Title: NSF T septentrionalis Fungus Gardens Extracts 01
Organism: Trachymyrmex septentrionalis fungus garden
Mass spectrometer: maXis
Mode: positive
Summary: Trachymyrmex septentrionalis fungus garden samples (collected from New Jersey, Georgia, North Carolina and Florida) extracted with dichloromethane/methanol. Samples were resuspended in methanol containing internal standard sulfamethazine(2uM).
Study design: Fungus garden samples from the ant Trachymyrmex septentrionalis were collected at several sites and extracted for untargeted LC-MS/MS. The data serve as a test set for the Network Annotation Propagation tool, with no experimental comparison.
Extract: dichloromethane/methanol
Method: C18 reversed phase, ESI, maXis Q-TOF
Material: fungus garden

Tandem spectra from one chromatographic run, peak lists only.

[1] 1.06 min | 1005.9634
m/z 394.4640 intensité 212; m/z 555.8822 intensité 176; m/z 607.1833 intensité 142; m/z 649.7943 intensité 147; m/z 655.9968 intensité 147; m/z 687.1879 intensité 144; m/z 705.8898 intensité 135; m/z 944.0122 intensité 826; m/z 945.0273 intensité 219; m/z 1005.9631 intensité 999

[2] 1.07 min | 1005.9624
m/z 255.0546 intensité 141; m/z 641.0588 intensité 121; m/z 687.8020 intensité 161; m/z 703.9129 intensité 107; m/z 767.3818 intensité 127; m/z 787.0757 intensité 113; m/z 877.0319 intensité 111; m/z 921.9893 intensité 140; m/z 943.9971 intensité 740; m/z 1005.9554 intensité 999

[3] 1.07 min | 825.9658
m/z 356.8868 intensité 83; m/z 414.9663 intensité 102; m/z 496.9387 intensité 91; m/z 507.8559 intensité 78; m/z 522.0159 intensité 95; m/z 605.4619 intensité 89; m/z 664.9234 intensité 72; m/z 665.9001 intensité 108; m/z 723.1109 intensité 72; m/z 825.9708 intensité 999

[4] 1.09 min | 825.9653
m/z 197.0792 intensité 58; m/z 301.0309 intensité 62; m/z 508.9980 intensité 62; m/z 531.9770 intensité 61; m/z 574.3921 intensité 69; m/z 730.1868 intensité 64; m/z 731.0583 intensité 74; m/z 784.9242 intensité 65; m/z 822.0216 intensité 82; m/z 825.9637 intensité 999

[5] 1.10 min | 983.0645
m/z 300.0702 intensité 115; m/z 359.0360 intensité 115; m/z 402.8835 intensité 128; m/z 467.0495 intensité 137; m/z 778.7678 intensité 108; m/z 899.2139 intensité 181; m/z 922.0129 intensité 999; m/z 923.0131 intensité 415; m/z 924.0000 intensité 108; m/z 944.0023 intensité 221

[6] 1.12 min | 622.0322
m/z 269.9409 intensité 91; m/z 349.9637 intensité 71; m/z 364.0002 intensité 65; m/z 431.1650 intensité 69; m/z 435.0335 intensité 86; m/z 484.9026 intensité 91; m/z 523.7352 intensité 69; m/z 539.9992 intensité 174; m/z 558.0173 intensité 149; m/z 622.0370 intensité 999

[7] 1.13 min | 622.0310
m/z 267.0087 intensité 120; m/z 295.1166 intensité 134; m/z 308.3542 intensité 140; m/z 318.1207 intensité 137; m/z 336.9524 intensité 137; m/z 340.9399 intensité 119; m/z 374.9069 intensité 131; m/z 457.9900 intensité 128; m/z 558.0096 intensité 184; m/z 622.0307 intensité 999

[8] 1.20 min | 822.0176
m/z 426.9597 intensité 150; m/z 465.4066 intensité 136; m/z 515.0648 intensité 180; m/z 526.9940 intensité 182; m/z 552.6608 intensité 140; m/z 554.9925 intensité 140; m/z 558.9229 intensité 192; m/z 599.7877 intensité 153; m/z 621.0747 intensité 211; m/z 822.0157 intensité 999

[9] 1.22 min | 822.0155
m/z 188.0983 intensité 356; m/z 294.0542 intensité 456; m/z 359.6521 intensité 319; m/z 515.0629 intensité 388; m/z 668.9481 intensité 383; m/z 690.0024 intensité 470; m/z 719.6337 intensité 306; m/z 727.1008 intensité 401; m/z 755.1153 intensité 329; m/z 822.0125 intensité 999

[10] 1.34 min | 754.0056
m/z 227.0600 intensité 182; m/z 329.0594 intensité 148; m/z 413.0728 intensité 162; m/z 430.0177 intensité 170; m/z 482.8824 intensité 131; m/z 529.0229 intensité 164; m/z 532.7874 intensité 152; m/z 557.9371 intensité 133; m/z 711.9643 intensité 999; m/z 713.9495 intensité 248

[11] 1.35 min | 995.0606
m/z 227.0945 intensité 84; m/z 399.9074 intensité 112; m/z 423.8990 intensité 91; m/z 476.0447 intensité 79; m/z 538.0919 intensité 98; m/z 661.4243 intensité 73; m/z 719.0062 intensité 72; m/z 922.0077 intensité 999; m/z 922.1198 intensité 97; m/z 923.0234 intensité 130

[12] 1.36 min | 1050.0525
m/z 404.1109 intensité 214; m/z 422.9301 intensité 189; m/z 716.9556 intensité 267; m/z 728.7463 intensité 189; m/z 789.7484 intensité 210; m/z 922.0131 intensité 999; m/z 923.0150 intensité 403; m/z 997.9683 intensité 220; m/z 1005.9623 intensité 326; m/z 1048.0201 intensité 262

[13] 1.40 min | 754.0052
m/z 222.0486 intensité 147; m/z 291.0705 intensité 120; m/z 367.1382 intensité 177; m/z 472.9441 intensité 126; m/z 492.9326 intensité 132; m/z 537.8362 intensité 124; m/z 554.8853 intensité 109; m/z 574.9080 intensité 171; m/z 643.9434 intensité 114; m/z 711.9545 intensité 999

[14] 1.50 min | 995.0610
m/z 213.0534 intensité 98; m/z 456.0124 intensité 88; m/z 472.1888 intensité 117; m/z 681.1470 intensité 95; m/z 705.9247 intensité 93; m/z 730.1273 intensité 89; m/z 845.9479 intensité 104; m/z 921.9989 intensité 999; m/z 923.0101 intensité 140; m/z 927.2676 intensité 94

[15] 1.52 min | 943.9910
m/z 186.0437 intensité 73; m/z 265.0352 intensité 52; m/z 363.9888 intensité 59; m/z 424.4826 intensité 111; m/z 451.4915 intensité 56; m/z 458.9576 intensité 51; m/z 637.9738 intensité 50; m/z 690.0027 intensité 70; m/z 695.6970 intensité 67; m/z 943.9885 intensité 999

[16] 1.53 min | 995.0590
m/z 365.0883 intensité 85; m/z 537.0079 intensité 99; m/z 642.9850 intensité 85; m/z 646.9787 intensité 115; m/z 657.8224 intensité 104; m/z 686.9155 intensité 115; m/z 754.7845 intensité 112; m/z 922.0085 intensité 999; m/z 923.0193 intensité 226; m/z 923.0894 intensité 87

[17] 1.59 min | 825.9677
m/z 285.9818 intensité 67; m/z 334.9487 intensité 75; m/z 401.0265 intensité 69; m/z 450.8563 intensité 80; m/z 466.9767 intensité 95; m/z 536.0461 intensité 75; m/z 621.4499 intensité 86; m/z 699.3818 intensité 60; m/z 822.0225 intensité 80; m/z 825.9706 intensité 999

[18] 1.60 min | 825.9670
m/z 263.1021 intensité 60; m/z 292.1888 intensité 69; m/z 439.8822 intensité 59; m/z 508.1432 intensité 64; m/z 642.9631 intensité 84; m/z 674.1988 intensité 64; m/z 692.0288 intensité 60; m/z 716.6140 intensité 61; m/z 822.0180 intensité 160; m/z 825.9630 intensité 999

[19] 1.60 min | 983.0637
m/z 408.0718 intensité 86; m/z 422.8439 intensité 94; m/z 602.5789 intensité 72; m/z 630.6606 intensité 64; m/z 643.0355 intensité 102; m/z 784.0007 intensité 61; m/z 800.8679 intensité 65; m/z 876.9376 intensité 88; m/z 922.0099 intensité 999; m/z 943.9914 intensité 183

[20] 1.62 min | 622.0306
m/z 281.1126 intensité 71; m/z 292.9214 intensité 70; m/z 303.0524 intensité 103; m/z 321.0973 intensité 102; m/z 379.0754 intensité 74; m/z 386.8762 intensité 84; m/z 416.9815 intensité 127; m/z 449.3559 intensité 72; m/z 540.0020 intensité 229; m/z 622.0346 intensité 999

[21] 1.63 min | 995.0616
m/z 277.1351 intensité 95; m/z 279.1247 intensité 107; m/z 291.1604 intensité 109; m/z 612.4787 intensité 94; m/z 698.3102 intensité 94; m/z 745.4249 intensité 106; m/z 922.0092 intensité 999; m/z 923.0125 intensité 287; m/z 923.9955 intensité 130; m/z 968.1403 intensité 112

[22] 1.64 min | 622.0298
m/z 337.1020 intensité 89; m/z 353.9687 intensité 92; m/z 359.0295 intensité 107; m/z 420.0892 intensité 95; m/z 455.9870 intensité 90; m/z 475.9816 intensité 91; m/z 480.4734 intensité 106; m/z 540.0136 intensité 168; m/z 584.0784 intensité 89; m/z 622.0327 intensité 999

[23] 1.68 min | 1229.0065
m/z 268.1257 intensité 125; m/z 309.1630 intensité 117; m/z 783.8308 intensité 125; m/z 814.9395 intensité 136; m/z 886.8455 intensité 129; m/z 943.9904 intensité 144; m/z 946.1123 intensité 108; m/z 959.1818 intensité 141; m/z 1117.6924 intensité 111; m/z 1229.0048 intensité 999

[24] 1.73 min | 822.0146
m/z 368.7720 intensité 257; m/z 370.8499 intensité 218; m/z 393.2274 intensité 274; m/z 512.8842 intensité 334; m/z 590.8257 intensité 218; m/z 599.0280 intensité 200; m/z 625.0112 intensité 250; m/z 666.0854 intensité 232; m/z 680.7249 intensité 211; m/z 822.0245 intensité 999

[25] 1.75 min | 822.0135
m/z 221.9998 intensité 279; m/z 302.7735 intensité 225; m/z 330.0544 intensité 496; m/z 334.9315 intensité 267; m/z 497.8127 intensité 298; m/z 534.7598 intensité 240; m/z 585.1521 intensité 345; m/z 636.0453 intensité 279; m/z 764.9241 intensité 228; m/z 822.0129 intensité 999

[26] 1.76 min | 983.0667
m/z 403.9254 intensité 99; m/z 478.7013 intensité 92; m/z 490.6910 intensité 79; m/z 639.8908 intensité 100; m/z 656.9108 intensité 96; m/z 709.4142 intensité 105; m/z 922.0175 intensité 999; m/z 923.0073 intensité 474; m/z 943.9941 intensité 232; m/z 945.0000 intensité 105

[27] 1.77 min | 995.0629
m/z 451.5065 intensité 78; m/z 631.7861 intensité 81; m/z 633.9802 intensité 118; m/z 692.8707 intensité 130; m/z 732.4482 intensité 159; m/z 818.9688 intensité 104; m/z 824.5488 intensité 85; m/z 922.0124 intensité 999; m/z 922.1064 intensité 77; m/z 923.0218 intensité 203

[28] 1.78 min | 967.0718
m/z 469.3405 intensité 129; m/z 534.4720 intensité 98; m/z 545.9103 intensité 137; m/z 631.8664 intensité 95; m/z 675.0779 intensité 88; m/z 715.6154 intensité 92; m/z 762.7725 intensité 137; m/z 776.9439 intensité 95; m/z 922.0059 intensité 999; m/z 923.0351 intensité 243

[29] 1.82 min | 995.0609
m/z 312.9509 intensité 132; m/z 401.9823 intensité 114; m/z 409.9792 intensité 107; m/z 496.9947 intensité 74; m/z 606.9503 intensité 84; m/z 629.2787 intensité 90; m/z 637.0355 intensité 81; m/z 663.8654 intensité 74; m/z 778.1963 intensité 112; m/z 922.0167 intensité 999

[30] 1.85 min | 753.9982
m/z 278.0880 intensité 143; m/z 372.9116 intensité 160; m/z 492.1144 intensité 137; m/z 498.9824 intensité 229; m/z 500.1839 intensité 199; m/z 505.1247 intensité 193; m/z 543.9012 intensité 244; m/z 711.9603 intensité 999; m/z 712.9576 intensité 346; m/z 713.9578 intensité 389

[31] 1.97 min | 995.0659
m/z 345.0037 intensité 112; m/z 437.8829 intensité 97; m/z 533.9479 intensité 87; m/z 624.7995 intensité 94; m/z 726.6699 intensité 113; m/z 865.0537 intensité 101; m/z 922.0087 intensité 999; m/z 923.0121 intensité 204; m/z 924.0178 intensité 107; m/z 936.7072 intensité 89

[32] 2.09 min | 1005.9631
m/z 211.0962 intensité 102; m/z 353.9778 intensité 112; m/z 365.3764 intensité 97; m/z 477.9892 intensité 109; m/z 547.0385 intensité 93; m/z 805.6122 intensité 76; m/z 922.0112 intensité 198; m/z 943.9860 intensité 532; m/z 944.9844 intensité 262; m/z 1005.9615 intensité 999

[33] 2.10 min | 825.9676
m/z 310.0807 intensité 89; m/z 333.0687 intensité 94; m/z 396.8792 intensité 97; m/z 469.9244 intensité 108; m/z 503.8574 intensité 88; m/z 510.9804 intensité 107; m/z 512.0486 intensité 90; m/z 616.4292 intensité 102; m/z 822.0266 intensité 104; m/z 825.9681 intensité 999

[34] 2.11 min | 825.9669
m/z 275.0267 intensité 39; m/z 345.0362 intensité 63; m/z 347.1588 intensité 37; m/z 527.0054 intensité 38; m/z 656.0031 intensité 42; m/z 663.2274 intensité 41; m/z 722.7540 intensité 38; m/z 822.0123 intensité 44; m/z 823.0458 intensité 74; m/z 825.9659 intensité 999

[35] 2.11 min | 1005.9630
m/z 257.0923 intensité 183; m/z 408.1258 intensité 181; m/z 686.9543 intensité 227; m/z 733.9248 intensité 170; m/z 911.9856 intensité 169; m/z 921.1641 intensité 176; m/z 922.0031 intensité 396; m/z 943.9835 intensité 999; m/z 944.9694 intensité 227; m/z 1005.9661 intensité 629

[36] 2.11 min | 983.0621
m/z 435.8330 intensité 125; m/z 444.0061 intensité 92; m/z 451.9417 intensité 110; m/z 794.0396 intensité 103; m/z 858.9897 intensité 111; m/z 894.0335 intensité 85; m/z 901.9094 intensité 148; m/z 922.0117 intensité 999; m/z 923.0067 intensité 157; m/z 943.9938 intensité 105

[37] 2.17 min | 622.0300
m/z 209.1134 intensité 111; m/z 250.8982 intensité 94; m/z 329.1955 intensité 90; m/z 392.9597 intensité 95; m/z 424.9802 intensité 85; m/z 428.9470 intensité 99; m/z 435.9860 intensité 101; m/z 540.0015 intensité 89; m/z 558.0204 intensité 176; m/z 622.0277 intensité 999

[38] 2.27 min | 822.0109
m/z 391.0160 intensité 237; m/z 493.0739 intensité 272; m/z 521.5821 intensité 214; m/z 549.8456 intensité 229; m/z 605.5170 intensité 278; m/z 620.9282 intensité 267; m/z 622.1365 intensité 229; m/z 676.0162 intensité 217; m/z 690.0073 intensité 278; m/z 822.0150 intensité 999

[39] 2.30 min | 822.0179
m/z 381.0443 intensité 140; m/z 491.9948 intensité 195; m/z 509.8929 intensité 167; m/z 509.9966 intensité 140; m/z 549.3353 intensité 160; m/z 592.9681 intensité 162; m/z 595.0878 intensité 153; m/z 601.4935 intensité 151; m/z 622.0788 intensité 149; m/z 822.0122 intensité 999

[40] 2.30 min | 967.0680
m/z 291.2366 intensité 127; m/z 389.9995 intensité 282; m/z 399.3807 intensité 158; m/z 431.1178 intensité 132; m/z 441.0701 intensité 210; m/z 467.1206 intensité 167; m/z 481.9626 intensité 146; m/z 727.8549 intensité 187; m/z 914.0090 intensité 142; m/z 922.0063 intensité 999

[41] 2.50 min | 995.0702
m/z 215.0560 intensité 110; m/z 451.1845 intensité 97; m/z 477.0706 intensité 115; m/z 493.0174 intensité 99; m/z 533.5434 intensité 134; m/z 597.0959 intensité 149; m/z 654.1582 intensité 99; m/z 713.9399 intensité 103; m/z 922.0179 intensité 999; m/z 922.9896 intensité 118

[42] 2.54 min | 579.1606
m/z 186.1363 intensité 130; m/z 189.0402 intensité 130; m/z 301.0742 intensité 999; m/z 303.0983 intensité 102; m/z 331.0720 intensité 141; m/z 339.1179 intensité 143; m/z 381.9724 intensité 109; m/z 425.1132 intensité 114; m/z 450.0802 intensité 141; m/z 472.1942 intensité 102

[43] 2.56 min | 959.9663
m/z 268.1195 intensité 249; m/z 309.1519 intensité 153; m/z 341.1507 intensité 159; m/z 471.1202 intensité 163; m/z 480.4958 intensité 169; m/z 516.8395 intensité 167; m/z 620.8557 intensité 171; m/z 627.0377 intensité 165; m/z 727.9514 intensité 274; m/z 957.9930 intensité 999

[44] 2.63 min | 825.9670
m/z 303.0012 intensité 101; m/z 350.0949 intensité 109; m/z 358.6530 intensité 132; m/z 395.1409 intensité 91; m/z 458.8125 intensité 91; m/z 581.1749 intensité 95; m/z 585.0644 intensité 116; m/z 693.1445 intensité 93; m/z 822.0176 intensité 136; m/z 825.9570 intensité 999

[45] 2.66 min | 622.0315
m/z 299.1498 intensité 129; m/z 315.1046 intensité 93; m/z 317.3398 intensité 126; m/z 365.1318 intensité 114; m/z 386.0432 intensité 134; m/z 390.1535 intensité 108; m/z 399.0706 intensité 132; m/z 499.0197 intensité 95; m/z 549.0959 intensité 118; m/z 622.0326 intensité 999

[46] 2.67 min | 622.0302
m/z 219.1748 intensité 193; m/z 308.0111 intensité 213; m/z 356.0562 intensité 208; m/z 368.1461 intensité 190; m/z 429.1635 intensité 139; m/z 432.9480 intensité 241; m/z 450.5525 intensité 148; m/z 451.0782 intensité 144; m/z 558.0057 intensité 146; m/z 622.0308 intensité 999

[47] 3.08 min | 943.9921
m/z 246.0623 intensité 120; m/z 382.0591 intensité 124; m/z 411.1451 intensité 121; m/z 424.4827 intensité 234; m/z 430.0982 intensité 121; m/z 478.2597 intensité 113; m/z 573.1290 intensité 117; m/z 686.0672 intensité 113; m/z 748.0825 intensité 139; m/z 943.9912 intensité 999

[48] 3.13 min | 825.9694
m/z 255.1534 intensité 135; m/z 282.1351 intensité 118; m/z 350.0367 intensité 125; m/z 421.0671 intensité 129; m/z 481.9877 intensité 142; m/z 533.2119 intensité 128; m/z 615.6688 intensité 140; m/z 769.1678 intensité 151; m/z 822.0059 intensité 153; m/z 825.9655 intensité 999

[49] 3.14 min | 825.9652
m/z 213.1276 intensité 77; m/z 261.0757 intensité 93; m/z 354.9826 intensité 78; m/z 403.1766 intensité 71; m/z 596.1417 intensité 90; m/z 602.1345 intensité 89; m/z 615.5972 intensité 75; m/z 679.6018 intensité 78; m/z 822.0042 intensité 102; m/z 825.9662 intensité 999

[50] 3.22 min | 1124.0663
m/z 203.0718 intensité 666; m/z 204.0735 intensité 300; m/z 339.1832 intensité 171; m/z 404.1736 intensité 167; m/z 549.2040 intensité 160; m/z 680.1002 intensité 184; m/z 706.1400 intensité 169; m/z 943.9856 intensité 999; m/z 945.0077 intensité 199; m/z 1006.0234 intensité 162

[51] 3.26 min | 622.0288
m/z 209.1338 intensité 159; m/z 316.1505 intensité 139; m/z 353.1978 intensité 123; m/z 379.2624 intensité 149; m/z 393.9658 intensité 182; m/z 410.0363 intensité 160; m/z 439.1197 intensité 126; m/z 539.9964 intensité 187; m/z 587.2222 intensité 163; m/z 622.0319 intensité 999

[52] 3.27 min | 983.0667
m/z 265.1101 intensité 159; m/z 330.0482 intensité 230; m/z 397.1082 intensité 154; m/z 437.1340 intensité 175; m/z 620.1700 intensité 175; m/z 746.9716 intensité 171; m/z 761.1415 intensité 153; m/z 815.2779 intensité 168; m/z 922.0120 intensité 999; m/z 923.0077 intensité 247

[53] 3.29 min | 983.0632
m/z 410.9639 intensité 110; m/z 501.1429 intensité 101; m/z 522.4988 intensité 151; m/z 579.5788 intensité 116; m/z 659.0790 intensité 108; m/z 668.0566 intensité 131; m/z 802.2128 intensité 117; m/z 862.5597 intensité 100; m/z 922.0145 intensité 999; m/z 923.0104 intensité 123

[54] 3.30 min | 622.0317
m/z 277.1072 intensité 155; m/z 353.1670 intensité 180; m/z 357.1086 intensité 144; m/z 393.9688 intensité 178; m/z 430.2140 intensité 157; m/z 433.1916 intensité 144; m/z 503.7254 intensité 158; m/z 507.0468 intensité 157; m/z 558.0107 intensité 202; m/z 622.0288 intensité 999

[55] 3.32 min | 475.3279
m/z 186.0925 intensité 147; m/z 228.1436 intensité 148; m/z 243.1150 intensité 209; m/z 284.0310 intensité 195; m/z 294.9212 intensité 190; m/z 319.0499 intensité 142; m/z 344.8192 intensité 167; m/z 373.1508 intensité 142; m/z 438.2571 intensité 163; m/z 475.3302 intensité 999

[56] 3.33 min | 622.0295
m/z 209.1388 intensité 173; m/z 247.0583 intensité 121; m/z 317.1084 intensité 139; m/z 326.1563 intensité 138; m/z 406.9867 intensité 145; m/z 469.2095 intensité 122; m/z 487.2426 intensité 124; m/z 497.9866 intensité 159; m/z 540.0229 intensité 163; m/z 622.0246 intensité 999

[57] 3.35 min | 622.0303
m/z 254.0817 intensité 163; m/z 262.0664 intensité 189; m/z 333.9450 intensité 125; m/z 353.1993 intensité 156; m/z 375.1371 intensité 133; m/z 404.0198 intensité 182; m/z 422.2897 intensité 121; m/z 557.1147 intensité 135; m/z 558.0142 intensité 127; m/z 622.0298 intensité 999

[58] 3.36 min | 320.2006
m/z 195.0322 intensité 96; m/z 197.0943 intensité 88; m/z 201.1282 intensité 111; m/z 205.1209 intensité 87; m/z 211.1514 intensité 101; m/z 225.1335 intensité 81; m/z 288.1945 intensité 85; m/z 300.1945 intensité 310; m/z 318.0854 intensité 75; m/z 318.2073 intensité 999

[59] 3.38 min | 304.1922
m/z 165.0766 intensité 88; m/z 195.0748 intensité 90; m/z 207.0629 intensité 83; m/z 213.1533 intensité 85; m/z 220.1665 intensité 72; m/z 225.1647 intensité 136; m/z 227.0903 intensité 83; m/z 268.1688 intensité 85; m/z 286.1804 intensité 999; m/z 287.1900 intensité 217

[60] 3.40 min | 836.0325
m/z 312.1541 intensité 183; m/z 401.0319 intensité 245; m/z 433.1599 intensité 168; m/z 465.0822 intensité 254; m/z 565.4291 intensité 226; m/z 576.6280 intensité 211; m/z 632.2444 intensité 217; m/z 670.5146 intensité 189; m/z 807.9944 intensité 999; m/z 836.0405 intensité 388
